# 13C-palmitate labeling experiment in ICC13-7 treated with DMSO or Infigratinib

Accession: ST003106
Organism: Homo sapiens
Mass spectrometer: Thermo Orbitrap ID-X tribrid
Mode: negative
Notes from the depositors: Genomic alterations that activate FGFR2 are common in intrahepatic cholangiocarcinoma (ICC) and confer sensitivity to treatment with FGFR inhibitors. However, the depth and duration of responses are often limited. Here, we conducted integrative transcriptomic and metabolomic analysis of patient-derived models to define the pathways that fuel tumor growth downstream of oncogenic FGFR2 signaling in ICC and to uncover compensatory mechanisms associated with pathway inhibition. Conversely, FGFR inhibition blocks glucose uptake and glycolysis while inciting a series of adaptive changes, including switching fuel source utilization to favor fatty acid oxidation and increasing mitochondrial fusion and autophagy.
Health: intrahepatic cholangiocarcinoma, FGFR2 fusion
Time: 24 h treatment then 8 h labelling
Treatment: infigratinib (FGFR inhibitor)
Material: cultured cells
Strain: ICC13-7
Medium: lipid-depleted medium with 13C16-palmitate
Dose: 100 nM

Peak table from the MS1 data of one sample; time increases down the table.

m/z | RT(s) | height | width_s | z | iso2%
183.139 | 125 | 1.8e5 | 6 | - | -
211.134 | 125 | 1.4e5 | 13 | - | -
217.145 | 125 | 1.3e5 | 13 | - | -
167.130 | 125 | 1.0e5 | 12 | - | -
162.894 | 127 | 1.2e6 | 12 | - | -
160.897 | 127 | 1.2e6 | 11 | - | -
164.891 | 127 | 4.8e5 | 9 | - | -
224.894 | 127 | 3.2e5 | 6 | - | -
222.897 | 127 | 2.6e5 | 9 | - | -
101.061 | 127 | 1.2e5 | 20 | - | -
270.207 | 127 | 1.2e5 | 11 | - | -
231.160 | 127 | 1.0e5 | 15 | - | -
251.092 | 127 | 1.0e5 | 9 | - | -
130.059 | 128 | 1.5e6 | 9 | 1 | -
159.103 | 128 | 6.9e5 | 9 | 1 | -
120.901 | 128 | 4.7e5 | 4 | - | -
169.123 | 128 | 4.4e5 | 10 | 1 | -
185.028 | 128 | 1.8e5 | 9 | - | -
156.067 | 128 | 1.6e5 | 11 | - | -
137.024 | 129 | 1.1e6 | 7 | - | -
127.076 | 129 | 8.1e5 | 5 | - | -
145.087 | 129 | 6.7e5 | 12 | - | -
248.080 | 129 | 6.0e5 | 13 | 2 | -
155.108 | 129 | 5.7e5 | 9 | - | -
207.069 | 129 | 5.0e5 | 24 | - | -
217.108 | 129 | 3.5e5 | 13 | - | -
185.118 | 129 | 3.2e5 | 9 | 1 | -
207.012 | 129 | 3.0e5 | 9 | - | -
182.127 | 129 | 2.3e5 | 6 | - | -
167.108 | 129 | 2.0e5 | 16 | - | -
197.118 | 129 | 2.0e5 | 6 | - | -
227.092 | 129 | 1.9e5 | 15 | - | -
215.002 | 129 | 1.8e5 | 11 | - | -
95.980 | 129 | 1.7e5 | 15 | - | -
225.113 | 129 | 1.6e5 | 15 | - | -
211.098 | 129 | 1.5e5 | 23 | - | -
100.986 | 129 | 1.4e5 | 6 | - | -
155.035 | 129 | 1.3e5 | 4 | - | -
195.139 | 129 | 1.2e5 | 6 | - | -
243.070 | 129 | 1.1e5 | 11 | - | -
193.054 | 129 | 1.1e5 | 4 | - | -
153.020 | 129 | 1.0e5 | 6 | - | -
241.108 | 129 | 1.0e5 | 17 | - | -
176.047 | 129 | 8.6e4 | 8 | - | -
255.088 | 129 | 8.5e4 | 9 | - | -
96.977 | 129 | 8.2e4 | 19 | - | -
134.895 | 130 | 7.3e5 | 4 | - | -
157.125 | 130 | 3.4e5 | 4 | - | -
183.103 | 130 | 2.9e5 | 11 | - | -
202.081 | 130 | 2.4e5 | 7 | - | -
143.106 | 130 | 2.1e5 | 9 | - | -
159.066 | 130 | 2.0e5 | 6 | - | -
182.046 | 130 | 2.0e5 | 9 | - | -
184.083 | 130 | 1.8e5 | 6 | - | -
114.934 | 130 | 1.7e5 | 21 | - | -
202.081 | 130 | 1.3e5 | 7 | - | -
202.078 | 130 | 9.7e4 | 9 | - | -
144.975 | 130 | 9.6e4 | 11 | - | -
202.072 | 130 | 9.2e4 | 7 | - | -
307.112 | 132 | 1.5e6 | 15 | - | -
121.030 | 132 | 3.2e5 | 9 | - | -
141.924 | 132 | 2.9e5 | 14 | - | -
185.082 | 132 | 2.8e5 | 6 | - | -
203.129 | 132 | 2.4e5 | 17 | - | -
155.035 | 132 | 1.8e5 | 6 | - | -
175.098 | 132 | 1.8e5 | 15 | - | -
201.077 | 132 | 1.4e5 | 17 | - | -
193.051 | 132 | 1.3e5 | 12 | - | -
213.113 | 132 | 1.2e5 | 19 | - | -
216.854 | 132 | 1.1e5 | 13 | - | -
253.108 | 132 | 1.0e5 | 6 | - | -
213.078 | 132 | 1.0e5 | 11 | - | -
234.064 | 132 | 9.7e4 | 13 | - | -
197.082 | 132 | 9.4e4 | 11 | - | -
134.895 | 132 | 1.1e6 | 10 | - | -
175.043 | 132 | 1.1e6 | 16 | - | -
173.118 | 132 | 5.2e5 | 4 | 1 | -
117.929 | 132 | 4.4e5 | 15 | - | -
143.107 | 132 | 2.8e5 | 8 | - | -
177.076 | 132 | 2.4e5 | 8 | - | -
187.134 | 132 | 1.9e5 | 21 | - | -
153.092 | 132 | 1.5e5 | 12 | - | -
135.895 | 132 | 1.3e5 | 12 | - | -
103.040 | 132 | 1.0e5 | 16 | - | -
93.035 | 134 | 1.2e6 | 9 | - | -
147.085 | 134 | 3.4e5 | 5 | - | -
135.945 | 134 | 2.2e5 | 18 | - | -
202.080 | 134 | 2.0e5 | 3 | - | -
174.023 | 134 | 1.1e5 | 9 | - | -
200.006 | 134 | 1.0e5 | 9 | - | -
159.066 | 134 | 1.8e5 | 10 | - | -
171.103 | 136 | 1.3e6 | 4 | - | -
334.095 | 136 | 1.9e5 | 15 | - | -
163.076 | 136 | 1.7e5 | 20 | - | -
328.979 | 136 | 1.2e5 | 9 | - | -
193.123 | 136 | 9.6e4 | 15 | - | -
171.012 | 137 | 1.6e6 | 6 | - | -
140.006 | 137 | 6.6e5 | 5 | - | -
172.098 | 138 | 1.3e6 | 13 | 1 | -
98.956 | 138 | 4.7e5 | 13 | - | -
